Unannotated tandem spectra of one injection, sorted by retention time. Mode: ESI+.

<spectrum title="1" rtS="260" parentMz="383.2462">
<mz>156.037 169.047 183.061 188.026 207.166 211.092 230.081 231.108 235.136 239.088 239.126 240.131 242.136 243.153 252.129 253.145 255.118 256.125 269.136 270.140 272.126 281.134 282.139 283.149 301.895 306.070 309.169 321.248 339.123 340.727 346.164 365.225 365.275 366.233 367.227 381.216</mz>
<intensity>73 25 9 13 6 10 6 6 7 8 13 62 10 6 6 6 24 6 22 10 19 100 30 6 6 6 6 6 6 6 6 23 7 13 12 7</intensity>
</spectrum>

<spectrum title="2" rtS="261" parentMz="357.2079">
<mz>121.064 129.080 142.125 171.103 191.089 197.110 199.158 212.202 213.214 219.099 231.084 233.116 234.132 239.988 243.131 244.163 253.069 265.250 267.147 279.192 283.918 285.137 293.144 296.093 309.096 311.182 313.299 314.124 333.124 339.189 341.197 354.201 354.718 355.188 355.284 355.313</mz>
<intensity>38 33 42 39 44 33 35 38 39 35 38 56 40 33 33 38 35 45 38 100 38 38 33 43 40 34 35 45 36 53 60 42 57 56 52 52</intensity>
</spectrum>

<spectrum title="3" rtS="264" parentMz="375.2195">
<mz>91.054 101.028 109.062 117.067 181.081 182.113 192.109 193.080 194.083 198.953 201.127 233.115 237.111 239.128 247.094 249.057 249.082 259.173 269.079 269.152 277.131 288.170 289.137 299.164 305.962 307.188 317.183 320.652 329.169 330.174 348.389 353.716 354.224 359.189 360.220 373.195</mz>
<intensity>20 17 18 19 22 24 19 100 19 18 17 25 18 19 19 17 18 19 19 29 19 43 24 18 17 18 17 19 58 20 18 41 25 19 20 90</intensity>
</spectrum>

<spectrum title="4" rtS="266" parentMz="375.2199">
<mz>152.964 177.079 181.080 189.084 192.106 193.083 194.089 194.997 203.099 204.143 204.186 205.114 217.194 221.101 229.118 233.115 234.113 251.027 271.160 281.136 286.982 288.168 290.143 299.118 300.068 318.172 329.172 329.877 334.659 352.697 353.720 354.728 357.202 359.220 368.200 373.197</mz>
<intensity>12 14 18 19 19 39 13 12 12 12 13 12 15 12 12 100 24 12 13 15 12 41 12 12 15 12 42 12 12 12 24 12 26 12 12 100</intensity>
</spectrum>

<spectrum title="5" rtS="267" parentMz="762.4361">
<mz>189.089 217.120 218.157 226.960 239.088 249.151 311.129 313.112 322.243 346.147 364.999 370.193 420.066 451.079 452.873 464.176 467.195 472.117 488.883 497.218 503.324 509.211 526.279 549.280 550.295 554.820 581.315 622.461 656.367 657.329 683.188 690.347 694.122 702.464 728.551 754.899</mz>
<intensity>53 50 57 49 49 54 53 49 55 50 44 51 44 46 71 52 45 44 51 45 67 45 48 63 57 45 55 47 100 56 45 59 47 52 46 47</intensity>
</spectrum>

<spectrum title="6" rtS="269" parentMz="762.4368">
<mz>239.147 294.236 444.277 466.174 503.330 530.347 542.318 544.917 549.291 581.320 599.469 646.257 656.338 671.216 683.181 685.158 757.484</mz>
<intensity>50 49 64 57 50 65 49 49 53 58 49 54 57 55 61 100 57</intensity>
</spectrum>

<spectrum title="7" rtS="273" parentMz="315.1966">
<mz>91.054 101.006 113.092 114.095 115.075 123.113 131.959 133.104 145.103 149.126 157.097 159.102 161.046 165.090 187.105 201.120 213.124 223.061 225.135 229.073 236.061 239.138 247.314 248.094 253.155 261.104 263.897 265.117 269.154 271.120 279.227 281.118 287.073 297.178 298.189 313.170</mz>
<intensity>61 50 43 39 36 43 43 50 38 56 41 39 50 48 36 46 39 47 37 55 38 50 50 42 72 53 56 56 39 51 37 37 40 93 59 100</intensity>
</spectrum>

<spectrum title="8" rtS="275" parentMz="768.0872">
<mz>157.100 235.153 239.142 497.214 501.115 557.225 625.123 626.131 685.145 763.428 764.426 765.081 765.424 766.088 766.426</mz>
<intensity>3 3 7 4 4 3 5 4 5 13 100 5 46 3 9</intensity>
</spectrum>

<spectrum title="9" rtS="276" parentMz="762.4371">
<mz>685.147</mz>
<intensity>100</intensity>
</spectrum>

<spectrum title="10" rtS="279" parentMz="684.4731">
<mz>166.163 182.027 184.044 193.123 201.066 207.169 227.046 237.157 276.235 361.235 406.255 407.235 408.240 417.005 424.258 425.248 428.261 442.272 443.258 443.989 468.238 488.030 505.015 560.395 601.267 630.428 631.426 633.429 648.442 649.440 666.449 667.455 668.441 677.657 682.184 682.411</mz>
<intensity>21 22 26 23 65 51 25 31 23 22 24 87 27 23 94 32 23 28 23 23 30 21 25 23 47 47 42 26 100 45 89 25 25 23 28 31</intensity>
</spectrum>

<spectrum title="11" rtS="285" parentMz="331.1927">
<mz>101.062 107.086 159.112 161.096 203.102 204.109 205.114 207.097 218.083 232.092 232.135 243.133 244.078 244.143 245.145 251.081 251.151 255.134 257.154 265.170 273.150 276.232 277.220 285.142 285.268 286.146 287.150 297.131 312.207 313.176 313.993 315.199 321.226 329.138 329.170 329.225</mz>
<intensity>8 8 7 12 19 22 8 7 12 7 7 11 7 25 8 9 12 9 10 7 12 10 7 100 8 34 11 10 13 11 9 12 8 16 18 9</intensity>
</spectrum>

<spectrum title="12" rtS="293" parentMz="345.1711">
<mz>85.084 139.109 142.997 151.035 151.074 154.096 156.036 193.083 197.071 197.129 207.098 221.109 226.107 231.175 233.025 237.065 246.098 249.183 266.143 267.088 267.134 268.114 275.146 276.965 291.005 292.208 300.086 300.196 302.923 305.096 309.107 313.271 325.240 328.180 343.122 343.184</mz>
<intensity>41 43 52 47 50 48 59 52 49 42 50 45 47 58 46 41 41 40 55 61 43 46 46 46 50 58 49 42 44 44 42 47 48 49 100 42</intensity>
</spectrum>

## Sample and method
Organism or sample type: Cyanobacteria
MS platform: maXis
Preparation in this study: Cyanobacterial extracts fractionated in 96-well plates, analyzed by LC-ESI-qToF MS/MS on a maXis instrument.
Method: LC-ESI-qToF MS/MS, maXis
Data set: Cyanobacteria
